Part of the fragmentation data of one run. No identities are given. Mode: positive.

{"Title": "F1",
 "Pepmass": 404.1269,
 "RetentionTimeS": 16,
 "peaks": [[106.0663,13],[116.0265,11],[130.0646,12],[145.0467,12],[189.0671,17],[191.0795,12],[201.0636,9],[202.1106,15],[245.0924,11],[255.0746,38],[255.1121,22],[256.0824,10],[272.1024,14],[277.0933,26],[278.0996,13],[326.1485,100],[327.1522,25],[404.1280,11]]}

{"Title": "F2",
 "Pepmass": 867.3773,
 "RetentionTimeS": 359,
 "peaks": [[134.9994,13],[168.0379,11],[207.9943,16],[244.0765,16],[333.0317,12],[385.8168,12],[437.1967,22],[453.1706,100],[454.1685,40],[455.1671,31],[574.8704,11],[605.5492,14],[620.9257,12],[642.9318,11],[646.1414,13],[668.8121,18],[673.3230,16],[804.6442,12]]}

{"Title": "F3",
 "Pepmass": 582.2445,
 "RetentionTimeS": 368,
 "peaks": [[107.0633,7],[119.0888,16],[166.0979,7],[170.1156,8],[176.0651,8],[184.9499,8],[211.1332,7],[268.9655,7],[295.0154,6],[379.9968,7],[393.0257,8],[405.9176,6],[437.0213,6],[437.1933,100],[438.1980,30],[439.1930,6],[473.1565,7],[546.4934,7]]}

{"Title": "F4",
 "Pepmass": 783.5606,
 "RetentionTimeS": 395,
 "peaks": [[125.0734,16],[146.9800,13],[182.1115,12],[184.0733,100],[239.9846,12],[298.9583,13],[339.2959,12],[402.1657,15],[465.0238,11],[467.3887,12],[553.0325,14],[599.4865,24],[603.5084,10],[649.8539,10],[671.3369,10],[727.4974,12],[729.0799,12],[759.9128,12]]}

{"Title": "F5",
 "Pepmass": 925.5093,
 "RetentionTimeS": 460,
 "peaks": [[204.0916,9],[264.2694,8],[337.2715,18],[338.2758,20],[339.3002,8],[464.7590,8],[542.2461,8],[553.5058,8],[605.5428,11],[618.3771,8],[629.9632,11],[723.8415,8],[820.9366,9],[838.6876,8],[864.6351,8],[922.0081,100],[923.0085,44],[923.6210,10]]}

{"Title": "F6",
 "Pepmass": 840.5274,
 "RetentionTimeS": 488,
 "peaks": [[127.1519,13],[141.8572,13],[184.0744,100],[264.2693,14],[266.2619,15],[369.2785,12],[391.0152,13],[438.4194,12],[512.2833,12],[578.5206,14],[656.5858,20],[657.5917,17],[723.4821,20],[778.6338,15],[780.5791,14],[781.5956,17],[782.5586,21],[783.5571,17]]}

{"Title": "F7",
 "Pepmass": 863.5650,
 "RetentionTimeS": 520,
 "peaks": [[106.0520,14],[127.1508,13],[145.0644,14],[174.0089,12],[184.0735,100],[188.0750,12],[264.2639,20],[283.0208,38],[294.9444,12],[330.1179,13],[339.2967,14],[603.5306,30],[604.5373,25],[605.5518,43],[606.5477,14],[675.6213,25],[782.5759,17],[804.5538,13]]}

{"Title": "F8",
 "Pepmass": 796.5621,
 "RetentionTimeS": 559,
 "peaks": [[119.0826,9],[123.0810,11],[146.9823,14],[184.0746,100],[185.0779,13],[340.2900,9],[364.0226,10],[462.3534,9],[607.5483,13],[651.5251,12],[652.5411,17],[653.5436,15],[658.5706,11],[659.5909,9],[739.5701,13],[750.5521,10],[794.6028,14],[796.5610,34]]}

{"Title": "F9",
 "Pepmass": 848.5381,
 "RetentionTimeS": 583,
 "peaks": [[135.1045,11],[184.0751,100],[186.0753,9],[251.1709,9],[284.0120,10],[284.8388,10],[599.5008,11],[605.5469,9],[659.5809,13],[661.6091,15],[721.4747,12],[780.5475,14],[781.5501,15],[782.5649,14],[784.5735,9],[788.5228,10],[789.6039,14],[792.5615,10]]}

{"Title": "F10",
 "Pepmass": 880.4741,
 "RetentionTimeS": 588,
 "peaks": [[128.0839,13],[146.9818,23],[184.0753,21],[211.0470,15],[223.1689,13],[268.0053,19],[303.9857,21],[305.9797,100],[306.0206,15],[307.9772,21],[453.1166,13],[494.5759,16],[576.5129,14],[603.5323,22],[624.2437,18],[809.5796,17],[810.5964,15],[880.4738,32]]}

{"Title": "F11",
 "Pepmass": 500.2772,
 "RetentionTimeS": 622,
 "peaks": [[82.0407,17],[90.9753,26],[123.1191,22],[130.0553,18],[133.0970,17],[162.0505,25],[183.1433,15],[184.8914,27],[214.2529,17],[272.1603,15],[280.8167,15],[282.3166,20],[283.2650,18],[496.5723,59],[497.2350,21],[497.5722,50],[498.5748,17],[500.2806,100]]}

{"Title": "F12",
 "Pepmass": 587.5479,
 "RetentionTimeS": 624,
 "peaks": [[166.1003,6],[184.0724,4],[209.1163,4],[240.9496,4],[269.9903,4],[270.2451,6],[301.0104,4],[302.9829,6],[405.2213,4],[469.9021,4],[529.4307,4],[531.3122,4],[532.4675,4],[544.9149,4],[555.2790,4],[585.3063,6],[585.6367,5],[587.5485,100]]}

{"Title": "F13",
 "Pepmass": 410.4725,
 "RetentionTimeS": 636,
 "peaks": [[139.9483,8],[145.1146,5],[184.0753,7],[186.2311,11],[262.2535,7],[264.1078,11],[265.2785,12],[266.2864,7],[294.3164,9],[305.1601,11],[310.3315,12],[340.1942,12],[354.1607,9],[407.3013,10],[408.4494,7],[410.4708,100]]}

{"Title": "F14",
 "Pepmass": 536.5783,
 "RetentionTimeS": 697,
 "peaks": [[167.0528,39],[216.9236,40],[239.1574,42],[256.2588,38],[264.2675,74],[265.2753,43],[281.0586,60],[281.2993,58],[281.3401,45],[282.2809,100],[295.9043,39],[299.0671,49],[299.3045,88],[299.3749,40],[391.9434,39],[412.1901,39],[415.0435,37],[534.5718,42]]}

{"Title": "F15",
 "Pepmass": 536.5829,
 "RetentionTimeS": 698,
 "peaks": [[147.0681,10],[176.0604,9],[233.0233,12],[269.3087,9],[276.9796,9],[281.2929,10],[282.2820,49],[284.2898,10],[286.3102,9],[299.0674,11],[299.3103,14],[313.1397,9],[344.9924,11],[391.1022,10],[483.4786,12],[492.5526,10],[518.5720,12],[536.5831,100]]}

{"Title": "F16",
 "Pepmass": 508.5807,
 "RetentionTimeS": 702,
 "peaks": [[135.0022,12],[176.0675,11],[184.0699,10],[190.0263,10],[226.2556,8],[226.9501,8],[228.2726,9],[246.9981,10],[256.2563,9],[273.1813,11],[284.2994,12],[307.1287,8],[309.3343,9],[318.7856,9],[371.1335,9],[470.3767,16],[492.5533,17],[508.5818,100]]}

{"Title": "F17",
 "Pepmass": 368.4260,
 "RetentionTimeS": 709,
 "peaks": [[73.0795,14],[104.0091,13],[161.0921,8],[176.0657,12],[201.0808,13],[204.1508,8],[213.1134,14],[231.1684,10],[232.0881,8],[285.1678,14],[301.1424,12],[309.2265,9],[319.8945,8],[324.1894,12],[324.3280,51],[325.3250,8],[326.3405,9],[368.4261,100]]}

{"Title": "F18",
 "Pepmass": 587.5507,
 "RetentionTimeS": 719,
 "peaks": [[108.0078,20],[158.9648,14],[162.0473,14],[171.0249,18],[198.9947,16],[216.9357,19],[233.0248,17],[237.0628,18],[310.3181,15],[312.0363,14],[358.8717,16],[474.3085,17],[523.3165,14],[547.4484,21],[584.5485,17],[584.6130,18],[585.5641,16],[587.5493,100]]}

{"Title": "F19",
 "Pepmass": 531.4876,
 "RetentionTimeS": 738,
 "peaks": [[88.9168,6],[90.9770,13],[97.1028,6],[134.0186,6],[158.9678,7],[162.0510,12],[175.0360,5],[190.0268,6],[213.9306,5],[269.9944,6],[308.0568,5],[388.2420,6],[493.5136,7],[511.1783,5],[529.3730,6],[529.5103,7],[529.5486,7],[531.4868,100]]}

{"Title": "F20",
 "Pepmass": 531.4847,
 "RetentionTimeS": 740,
 "peaks": [[82.9451,6],[87.9743,14],[101.0736,6],[147.0315,6],[158.9642,5],[162.0467,6],[185.9704,6],[210.0515,6],[213.9472,6],[249.1548,7],[273.1545,6],[283.2834,7],[401.1777,6],[437.2230,7],[528.5613,12],[529.3335,6],[529.5574,6],[531.4825,100]]}

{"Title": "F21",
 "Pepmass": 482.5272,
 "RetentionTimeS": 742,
 "peaks": [[70.0558,11],[101.0655,12],[122.0574,12],[134.0220,16],[193.9955,11],[212.2297,11],[213.0007,12],[227.2556,11],[230.2471,13],[233.0243,10],[240.2709,13],[254.2873,18],[258.2801,29],[286.3131,13],[443.2231,11],[465.5262,11],[480.5409,28],[482.5323,100]]}

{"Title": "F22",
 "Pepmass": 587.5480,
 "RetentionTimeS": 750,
 "peaks": [[129.0577,18],[162.9924,17],[178.0919,17],[189.0250,15],[225.0141,15],[234.9403,18],[265.2724,13],[270.9750,13],[319.0417,13],[339.3885,16],[345.3285,15],[514.1168,15],[542.4319,13],[569.3412,16],[584.6214,16],[585.4424,14],[585.6062,24],[587.5482,100]]}

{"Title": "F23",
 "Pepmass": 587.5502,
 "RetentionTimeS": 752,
 "peaks": [[97.1010,13],[148.9572,11],[158.9641,13],[171.0251,12],[175.9579,12],[200.9508,11],[216.9261,14],[239.0325,13],[252.9356,11],[304.2278,12],[457.7037,12],[464.1479,13],[555.3283,12],[584.6133,11],[584.6285,11],[585.4340,11],[585.6238,17],[587.5461,100]]}

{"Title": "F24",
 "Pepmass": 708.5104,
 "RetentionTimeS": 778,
 "peaks": [[184.0705,4],[388.2754,4],[435.4516,4],[439.2025,4],[495.2668,31],[495.3294,6],[496.2711,9],[551.3271,59],[552.3333,20],[553.3268,8],[607.3893,100],[607.4817,5],[608.3917,29],[609.3906,7],[663.4514,59],[664.2016,4],[664.4529,14],[665.4577,14]]}

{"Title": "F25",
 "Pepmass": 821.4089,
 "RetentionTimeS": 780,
 "peaks": [[87.8810,16],[88.0432,14],[147.0169,14],[154.0965,16],[155.0981,16],[158.9615,16],[159.1521,19],[160.0884,13],[160.1089,13],[161.1102,17],[162.1027,37],[164.0772,14],[239.1259,15],[259.2259,13],[685.4296,71],[686.4362,100],[687.4421,33],[756.5388,13]]}

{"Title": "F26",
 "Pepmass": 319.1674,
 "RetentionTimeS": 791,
 "peaks": [[162.0749,9],[166.0673,10],[166.1237,9],[181.0806,10],[190.1416,12],[213.1145,34],[214.1163,15],[216.0726,10],[236.1066,11],[237.1125,23],[237.1452,10],[238.0031,9],[238.1200,11],[244.1200,9],[260.1591,10],[278.1427,19],[302.1398,10],[319.1676,100]]}

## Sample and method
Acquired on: maXis
Sample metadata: run type: blank
Title: 3D WinCF Tubes
